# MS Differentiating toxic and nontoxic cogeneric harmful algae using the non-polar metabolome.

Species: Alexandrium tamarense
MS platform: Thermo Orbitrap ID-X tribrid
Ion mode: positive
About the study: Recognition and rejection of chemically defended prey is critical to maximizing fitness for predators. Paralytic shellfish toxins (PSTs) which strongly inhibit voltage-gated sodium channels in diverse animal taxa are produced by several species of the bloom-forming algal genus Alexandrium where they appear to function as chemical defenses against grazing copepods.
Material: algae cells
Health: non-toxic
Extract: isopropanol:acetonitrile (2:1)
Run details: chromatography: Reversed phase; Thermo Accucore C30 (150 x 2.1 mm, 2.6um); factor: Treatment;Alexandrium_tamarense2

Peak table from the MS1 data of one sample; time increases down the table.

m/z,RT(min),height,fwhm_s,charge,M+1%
740.640,6.81,8.7e5,4,-,-
926.781,6.81,7.8e5,12,-,-
979.700,6.81,7.0e5,5,-,-
508.545,6.81,6.7e5,2,-,-
992.734,6.81,6.3e5,5,-,-
1254.866,6.81,5.9e5,3,1,124
976.760,6.82,4.6e6,4,1,61
887.568,6.82,3.4e6,4,1,68
1064.849,6.82,3.0e6,3,1,73
1170.818,6.82,2.4e6,3,1,90
848.698,6.82,2.0e6,6,1,54
874.714,6.82,2.0e6,9,1,66
1020.823,6.82,1.6e6,5,1,86
1000.796,6.82,1.5e6,8,1,56
979.779,6.82,1.3e6,5,-,-
976.796,6.82,1.1e6,6,1,81
1149.758,6.82,1.1e6,3,1,107
1034.838,6.82,9.3e5,5,1,67
822.718,6.82,9.0e5,3,1,51
1232.964,6.82,7.3e5,3,-,-
1014.812,6.82,6.2e5,8,1,90
955.700,6.83,2.0e6,4,1,80
668.583,6.83,1.8e6,3,1,45
1078.865,6.83,1.5e6,3,1,88
834.719,6.83,1.2e6,3,-,-
848.734,6.83,1.1e6,6,1,57
889.690,6.83,1.1e6,3,-,-
1009.769,6.83,1.0e6,4,-,-
1006.807,6.83,8.8e5,3,1,77
808.703,6.83,8.8e5,4,1,62
954.812,6.83,8.2e5,3,1,82
960.754,6.83,7.2e5,7,-,-
1090.864,6.83,7.0e5,4,-,-
787.644,6.83,6.2e5,4,-,-
990.812,6.83,5.7e5,8,1,82
1044.771,6.84,4.5e6,3,1,67
764.640,6.84,3.7e6,4,1,46
640.588,6.84,3.0e6,3,1,31
619.527,6.84,2.8e6,3,1,44
832.703,6.84,2.1e6,3,-,-
579.535,6.84,1.9e6,3,1,27
1216.065,6.84,1.8e6,2,1,87
1211.110,6.84,1.5e6,3,1,68
860.733,6.84,1.5e6,3,-,-
911.674,6.84,1.4e6,3,1,60
1005.715,6.84,1.3e6,8,1,73
1070.787,6.84,1.0e6,4,1,88
904.760,6.84,8.6e5,9,-,-
732.614,6.84,7.8e5,4,1,45
782.630,6.84,5.8e5,6,-,-
912.708,6.85,4.2e6,3,1,77
980.278,6.85,3.9e6,4,1,74
889.632,6.85,3.3e6,3,1,71
537.572,6.85,3.1e6,3,1,37
624.677,6.85,1.4e6,3,-,-
1070.838,6.85,1.1e6,6,-,-
796.645,6.85,1.1e6,3,1,50
638.692,6.85,1.0e6,3,1,52
625.680,6.85,9.4e5,3,-,-
1005.830,6.85,7.6e5,5,-,-
1026.776,6.86,4.5e6,6,1,88
954.776,6.86,3.3e6,3,1,54
834.682,6.86,1.4e6,3,1,52
860.698,6.86,1.4e6,3,1,49
940.738,6.86,1.2e6,4,1,88
1024.854,6.86,1.1e6,3,-,-
1752.320,6.86,9.4e5,3,1,74
836.649,6.86,6.3e5,7,-,-
782.606,6.86,6.2e5,3,-,-
964.760,6.86,6.0e5,9,-,-
1084.854,6.86,5.9e5,7,-,-
872.677,6.87,3.6e6,4,1,63
910.750,6.87,2.2e6,5,1,63
846.661,6.87,2.1e6,5,1,64
870.740,6.87,2.0e6,3,1,72
1801.334,6.87,1.7e6,3,1,148
796.703,6.87,9.8e5,3,1,67
828.672,6.87,8.0e5,9,-,-
930.776,6.87,5.7e5,7,-,-
976.738,6.87,5.6e5,3,-,-
1852.353,6.88,4.1e6,3,1,62
908.734,6.88,3.6e6,5,-,-
1148.800,6.88,2.3e6,4,1,52
1851.349,6.88,2.0e6,3,-,-
990.755,6.88,1.7e6,4,1,90
656.583,6.88,1.3e6,3,1,48
758.630,6.88,1.1e6,7,-,-
690.603,6.88,8.0e5,3,-,-
1071.842,6.88,7.7e5,7,1,52
830.666,6.88,6.5e5,4,-,-
1308.913,6.88,6.1e5,8,-,-
1827.350,6.88,5.7e5,6,-,-
960.765,6.89,3.0e6,4,1,64
570.546,6.89,2.0e6,3,1,35
173.449,6.89,1.5e6,9,-,-
1749.303,6.89,1.3e6,3,1,138
553.519,6.89,1.2e6,3,1,47
993.773,6.89,1.1e6,2,-,-
946.692,6.89,1.0e6,3,1,88
694.598,6.89,7.1e5,3,-,-
1857.309,6.89,7.0e5,3,-,-
944.791,6.89,5.9e5,8,-,-
1022.754,6.90,5.2e6,4,1,57
876.729,6.90,5.1e6,3,1,60
858.718,6.90,4.3e6,5,-,-
902.745,6.90,4.2e6,7,1,52
826.713,6.90,2.3e6,4,1,54
640.624,6.90,1.5e6,3,1,48
920.792,6.90,1.3e6,3,1,55
842.687,6.90,1.0e6,4,1,50
806.687,6.90,1.0e6,12,1,51
946.807,6.90,8.5e5,3,-,-
1178.865,6.90,8.4e5,3,1,117
1381.928,6.90,6.7e5,3,-,-
907.700,6.90,6.5e5,5,-,-
820.645,6.91,3.4e6,3,1,64
837.601,6.91,2.4e6,3,1,57
952.796,6.91,1.9e6,4,1,73
928.755,6.91,1.2e6,8,-,-
900.765,6.91,1.0e6,4,1,65
966.812,6.91,1.0e6,4,1,73
928.739,6.91,9.5e5,4,1,76
886.713,6.91,8.8e5,2,1,70
813.659,6.91,8.4e5,4,-,-
1054.843,6.91,7.9e5,3,1,93
929.800,6.91,7.6e5,3,-,-
898.750,6.91,7.4e5,3,-,-
855.669,6.91,7.3e5,4,1,70
988.797,6.91,6.8e5,4,-,-
887.674,6.91,6.7e5,3,-,-
1026.812,6.91,6.4e5,10,-,-
872.734,6.91,6.4e5,6,-,-
957.795,6.91,6.3e5,4,-,-
942.812,6.91,6.2e5,13,-,-
1070.875,6.91,6.2e5,7,1,77
908.734,6.91,4.8e6,4,1,72
830.687,6.91,3.8e6,6,1,55
1002.812,6.91,3.4e6,4,1,68
1010.781,6.91,2.9e6,5,1,67
808.645,6.91,1.5e6,4,1,57
890.687,6.91,1.4e6,3,1,44
770.630,6.91,8.3e5,4,1,42
1028.828,6.91,7.8e5,15,-,-
971.811,6.91,6.6e5,4,-,-
881.685,6.91,6.3e5,6,-,-
1016.828,6.92,1.7e6,3,1,86
989.721,6.92,1.1e6,3,1,42
978.812,6.92,9.0e5,4,1,80
812.656,6.92,7.1e5,7,-,-
914.781,6.92,6.6e5,4,-,-
818.687,6.92,5.8e5,6,-,-
792.671,6.92,5.6e5,6,-,-
937.689,6.93,1.9e6,2,1,89
1003.779,6.93,1.0e6,10,-,-
905.685,6.93,8.9e5,7,1,68
931.700,6.93,8.4e5,7,-,-
331.284,6.93,7.8e5,5,-,-
1178.917,6.94,2.1e6,3,1,81
915.648,6.94,1.5e6,3,1,72
1117.884,6.94,5.7e5,4,-,-
834.718,6.95,4.8e6,4,1,53
901.732,6.95,4.0e6,7,-,-
982.750,6.95,3.8e6,7,1,75
980.770,6.95,3.1e6,7,1,91
860.734,6.95,3.1e6,3,1,62
994.786,6.95,2.0e6,4,1,78
744.593,6.95,1.3e6,3,1,61
837.658,6.95,1.1e6,8,1,46
839.674,6.95,9.9e5,4,1,41
1192.881,6.95,8.0e5,3,-,-
1047.806,6.95,8.0e5,4,-,-
768.672,6.95,7.2e5,4,-,-
1029.831,6.95,6.6e5,12,-,-
1067.847,6.95,5.7e5,5,-,-
872.677,6.96,3.5e6,4,1,56
898.692,6.96,3.4e6,3,1,83
946.771,6.96,2.7e6,4,1,56
965.663,6.96,2.7e6,4,1,56
964.739,6.96,2.4e6,4,1,73
988.739,6.96,2.1e6,4,-,-
886.749,6.96,1.8e6,4,-,-
914.723,6.96,1.7e6,4,-,-
810.719,6.96,1.4e6,3,1,56
958.777,6.96,1.3e6,3,-,-
1016.849,6.96,1.2e6,4,1,71
1052.828,6.96,1.1e6,7,-,-
1031.868,6.96,9.3e5,4,-,-
972.707,6.96,8.5e5,4,1,73
1806.368,6.96,7.2e5,3,-,-
1042.844,6.96,6.8e5,7,1,62
1855.377,6.96,6.3e5,6,-,-
965.724,6.96,6.2e5,3,-,-
954.772,6.96,5.8e5,7,-,-
1044.802,6.97,3.4e6,3,1,76
941.663,6.97,2.6e6,6,1,65
794.687,6.97,1.5e6,4,1,56
1002.775,6.97,1.2e6,6,-,-
1008.765,6.97,1.2e6,7,-,-
1880.385,6.97,8.6e5,2,-,-
856.681,6.97,7.7e5,3,1,71
